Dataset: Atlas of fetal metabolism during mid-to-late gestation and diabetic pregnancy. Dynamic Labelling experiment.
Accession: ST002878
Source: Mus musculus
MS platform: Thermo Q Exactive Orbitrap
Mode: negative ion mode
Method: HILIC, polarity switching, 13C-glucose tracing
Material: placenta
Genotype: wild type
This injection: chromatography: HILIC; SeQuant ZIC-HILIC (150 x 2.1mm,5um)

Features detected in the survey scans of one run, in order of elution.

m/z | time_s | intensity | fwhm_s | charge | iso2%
366.9619 | 251 | 3.6e4 | 16 | - | -
267.0591 | 251 | 3.5e4 | 13 | - | -
298.1594 | 251 | 3.1e4 | 22 | - | -
174.9535 | 251 | 2.6e4 | 142 | - | -
72.9917 | 251 | 2.5e4 | 51 | - | -
134.8635 | 251 | 2.1e4 | 41 | - | -
439.8746 | 251 | 1.9e4 | 116 | - | -
192.9969 | 254 | 2.0e5 | 19 | - | -
192.0642 | 254 | 1.7e5 | 16 | - | -
90.0174 | 254 | 1.6e5 | 19 | - | -
71.0124 | 254 | 1.4e5 | 19 | - | -
88.0107 | 254 | 8.6e4 | 16 | - | -
291.9954 | 254 | 8.0e4 | 19 | - | -
287.9889 | 254 | 7.8e4 | 19 | - | -
118.0293 | 254 | 7.4e4 | 16 | - | -
272.9885 | 254 | 6.7e4 | 19 | - | -
74.0229 | 254 | 5.4e4 | 25 | - | -
392.0305 | 254 | 5.3e4 | 149 | - | -
291.1993 | 254 | 4.1e4 | 142 | - | -
226.9675 | 254 | 3.7e4 | 13 | - | -
420.1688 | 254 | 3.3e4 | 48 | - | -
274.9844 | 254 | 2.4e4 | 16 | - | -
89.0141 | 257 | 1.8e5 | 13 | - | -
89.0322 | 257 | 1.6e5 | 13 | - | -
89.0171 | 257 | 1.1e5 | 19 | - | -
201.0564 | 257 | 1.0e5 | 13 | - | -
346.0556 | 257 | 9.1e4 | 16 | - | -
257.9239 | 257 | 6.4e4 | 152 | - | -
348.9518 | 257 | 6.3e4 | 19 | - | -
235.0813 | 257 | 6.2e4 | 19 | - | -
196.0070 | 257 | 6.0e4 | 16 | - | -
192.9886 | 257 | 5.9e4 | 16 | - | -
206.0049 | 257 | 4.8e4 | 13 | - | -
461.1587 | 257 | 2.6e4 | 158 | - | -
396.8639 | 257 | 2.0e4 | 126 | - | -
171.9989 | 257 | 1.9e4 | 55 | - | -
258.9203 | 261 | 2.1e5 | 158 | - | -
293.0510 | 261 | 1.7e5 | 16 | - | -
328.0441 | 261 | 1.4e5 | 19 | - | -
73.0281 | 261 | 1.4e5 | 19 | - | -
346.1178 | 261 | 1.3e5 | 19 | - | -
324.0738 | 261 | 1.1e5 | 19 | - | -
223.0383 | 261 | 1.1e5 | 16 | - | -
336.8975 | 261 | 8.5e4 | 148 | 1 | -
360.0704 | 261 | 7.6e4 | 20 | - | -
359.1238 | 261 | 7.4e4 | 29 | - | -
136.0269 | 261 | 7.2e4 | 16 | - | -
197.0044 | 261 | 5.2e4 | 19 | - | -
327.1177 | 261 | 4.8e4 | 13 | - | -
330.1296 | 261 | 4.1e4 | 26 | - | -
125.8988 | 261 | 3.9e4 | 120 | - | -
210.9305 | 261 | 3.8e4 | 41 | - | -
176.0706 | 261 | 3.6e4 | 16 | - | -
172.9859 | 261 | 3.5e4 | 16 | - | -
262.0859 | 261 | 3.1e4 | 32 | - | -
202.0281 | 264 | 1.4e5 | 16 | - | -
161.0442 | 264 | 6.4e4 | 45 | - | -
130.0799 | 264 | 4.7e4 | 10 | - | -
253.0377 | 264 | 4.6e4 | 13 | - | -
149.0546 | 264 | 4.5e4 | 13 | - | -
237.0870 | 264 | 3.5e4 | 16 | - | -
134.0218 | 264 | 2.7e4 | 13 | - | -
380.9043 | 264 | 2.4e4 | 17 | - | -
111.0438 | 264 | 2.0e4 | 148 | - | -
250.0361 | 264 | 1.7e4 | 20 | - | -
253.1187 | 264 | 1.7e4 | 17 | - | -
410.0412 | 264 | 1.7e4 | 17 | - | -
101.0230 | 267 | 1.5e5 | 29 | - | -
219.0766 | 267 | 7.6e4 | 20 | - | -
174.0758 | 267 | 6.4e4 | 39 | - | -
113.0231 | 267 | 6.3e4 | 29 | - | -
229.0924 | 267 | 5.2e4 | 17 | - | -
235.0386 | 267 | 2.2e4 | 13 | - | -
157.0757 | 267 | 2.2e4 | 17 | - | -
243.0865 | 267 | 2.1e4 | 104 | - | -
159.0286 | 267 | 1.9e4 | 17 | - | -
273.0756 | 271 | 1.1e5 | 13 | - | -
230.1136 | 271 | 1.0e5 | 26 | - | -
130.0925 | 271 | 4.2e4 | 29 | - | -
168.0569 | 271 | 2.9e4 | 270 | - | -
328.1545 | 271 | 1.7e4 | 91 | - | -
120.9951 | 271 | 1.4e4 | 101 | - | -
236.1238 | 271 | 1.3e4 | 62 | - | -
119.0336 | 274 | 1.5e5 | 16 | - | -
130.0806 | 274 | 1.2e5 | 26 | - | -
191.0539 | 274 | 9.6e4 | 13 | - | -
158.0809 | 274 | 7.6e4 | 39 | - | -
166.0605 | 274 | 4.4e4 | 122 | - | -
99.9244 | 274 | 2.4e4 | 20 | - | -
106.9795 | 274 | 2.2e4 | 13 | - | -
144.0441 | 277 | 1.0e5 | 20 | - | -
207.0764 | 277 | 1.0e5 | 20 | - | -
146.0598 | 277 | 1.0e5 | 20 | - | -
270.1011 | 277 | 9.3e4 | 16 | - | -
100.9843 | 277 | 9.0e4 | 117 | - | -
144.9740 | 277 | 8.1e4 | 19 | - | -
142.9948 | 277 | 5.0e4 | 19 | - | -
181.0355 | 277 | 3.4e4 | 16 | - | -
415.1825 | 277 | 3.2e4 | 16 | - | -
224.0900 | 277 | 2.9e4 | 19 | - | -
248.0766 | 277 | 2.0e4 | 13 | - | -
220.1181 | 277 | 1.7e4 | 22 | - | -
141.0544 | 277 | 1.5e4 | 122 | - | -
122.0234 | 277 | 1.4e4 | 16 | - | -
155.0448 | 277 | 1.3e4 | 19 | - | -
164.9826 | 277 | 1.2e4 | 13 | - | -
202.1073 | 280 | 1.3e5 | 42 | 1 | 21
160.0965 | 280 | 9.4e4 | 22 | - | -
178.0531 | 280 | 9.4e4 | 19 | - | -
150.0159 | 280 | 6.4e4 | 16 | - | -
264.1081 | 280 | 6.1e4 | 19 | - | -
173.0918 | 280 | 6.1e4 | 16 | - | -
158.1173 | 280 | 5.7e4 | 22 | - | -
199.0712 | 280 | 3.5e4 | 16 | - | -
184.0715 | 280 | 3.4e4 | 16 | - | -
114.9349 | 280 | 3.3e4 | 76 | - | -
140.0816 | 280 | 2.9e4 | 13 | - | -
110.0710 | 280 | 2.2e4 | 26 | - | -
186.0763 | 280 | 2.1e4 | 49 | - | -
179.0655 | 280 | 2.0e4 | 13 | - | -
122.0709 | 280 | 1.9e4 | 32 | - | -
107.0237 | 280 | 1.7e4 | 76 | - | -
97.0281 | 280 | 1.7e4 | 82 | - | -
126.0547 | 280 | 1.6e4 | 85 | - | -
265.1187 | 280 | 1.5e4 | 16 | - | -
207.1380 | 280 | 1.4e4 | 59 | - | -
163.1116 | 280 | 1.4e4 | 107 | - | -
205.0900 | 280 | 1.2e4 | 20 | - | -
322.1134 | 284 | 1.2e5 | 19 | - | -
131.0440 | 284 | 1.0e5 | 16 | - | -
176.0552 | 284 | 7.3e4 | 19 | - | -
107.0350 | 284 | 5.3e4 | 98 | - | -
308.1244 | 284 | 4.8e4 | 26 | - | -
154.0609 | 284 | 4.7e4 | 32 | - | -
200.1030 | 284 | 3.8e4 | 19 | - | -
129.0310 | 284 | 3.6e4 | 13 | - | -
134.0345 | 284 | 3.4e4 | 42 | - | -
121.0507 | 284 | 3.0e4 | 46 | - | -
105.0445 | 284 | 2.9e4 | 125 | - | -
141.0908 | 284 | 2.9e4 | 164 | - | -
177.0327 | 284 | 2.7e4 | 16 | - | -
242.1026 | 284 | 2.6e4 | 49 | - | -
240.1425 | 284 | 2.5e4 | 55 | - | -
150.0659 | 284 | 2.5e4 | 39 | - | -
133.0506 | 284 | 2.4e4 | 59 | - | -
116.9582 | 284 | 2.1e4 | 125 | - | -
241.0710 | 284 | 1.8e4 | 52 | - | -
254.2482 | 284 | 1.7e4 | 69 | - | -
182.9874 | 284 | 1.7e4 | 88 | - | -
144.0653 | 284 | 1.6e4 | 22 | - | -
218.1024 | 284 | 1.5e4 | 26 | - | -
294.2430 | 284 | 1.3e4 | 49 | - | -
155.0085 | 287 | 1.3e5 | 16 | - | -
215.1026 | 287 | 1.3e5 | 19 | - | -
130.0910 | 287 | 1.0e5 | 32 | - | -
112.0220 | 287 | 8.5e4 | 16 | - | -
126.9036 | 287 | 6.7e4 | 16 | - | -
294.1783 | 287 | 5.6e4 | 74 | - | -
184.1077 | 287 | 4.8e4 | 26 | - | -
325.1132 | 287 | 4.7e4 | 19 | - | -
190.0708 | 287 | 4.3e4 | 26 | - | -
172.0966 | 287 | 3.9e4 | 22 | - | -
231.0975 | 287 | 3.9e4 | 22 | - | -
156.0115 | 287 | 3.6e4 | 26 | - | -
307.1039 | 287 | 3.1e4 | 13 | - | -
182.0480 | 287 | 2.9e4 | 13 | - | -
155.0812 | 287 | 2.9e4 | 39 | - | -
143.0449 | 287 | 2.8e4 | 19 | - | -
192.1018 | 287 | 2.6e4 | 32 | - | -
267.0345 | 287 | 2.4e4 | 13 | - | -
185.0444 | 287 | 2.0e4 | 45 | - | -
197.0920 | 287 | 1.8e4 | 75 | - | -
262.1442 | 287 | 1.8e4 | 49 | - | -
181.0607 | 287 | 1.5e4 | 49 | - | -
124.0391 | 287 | 1.4e4 | 91 | - | -
227.1643 | 287 | 1.1e4 | 56 | - | -
88.0390 | 290 | 1.6e5 | 19 | - | -
118.0495 | 290 | 1.2e5 | 22 | - | -
384.1515 | 290 | 1.2e5 | 19 | - | -
139.0499 | 290 | 8.9e4 | 16 | - | -
267.0578 | 290 | 7.8e4 | 19 | - | -
529.3072 | 290 | 7.8e4 | 16 | - | -
132.0902 | 290 | 6.2e4 | 32 | - | -
131.0830 | 290 | 5.9e4 | 32 | - | -
295.1500 | 290 | 5.8e4 | 16 | - | -
157.0969 | 290 | 5.5e4 | 16 | - | -
134.0808 | 290 | 5.5e4 | 16 | - | -
227.0914 | 290 | 5.4e4 | 32 | - | -
253.0493 | 290 | 5.3e4 | 16 | - | -
128.0703 | 290 | 4.3e4 | 26 | - | -
117.0673 | 290 | 3.9e4 | 16 | - | -
244.1182 | 290 | 3.7e4 | 29 | - | -
211.1076 | 290 | 3.6e4 | 26 | - | -
215.0914 | 290 | 3.4e4 | 36 | - | -
281.0883 | 290 | 3.1e4 | 19 | - | -
201.0869 | 290 | 3.1e4 | 26 | - | -
411.1259 | 290 | 3.1e4 | 19 | - | -
132.0927 | 290 | 2.9e4 | 29 | - | -
266.0891 | 290 | 2.8e4 | 16 | - | -
212.0586 | 290 | 2.5e4 | 16 | - | -
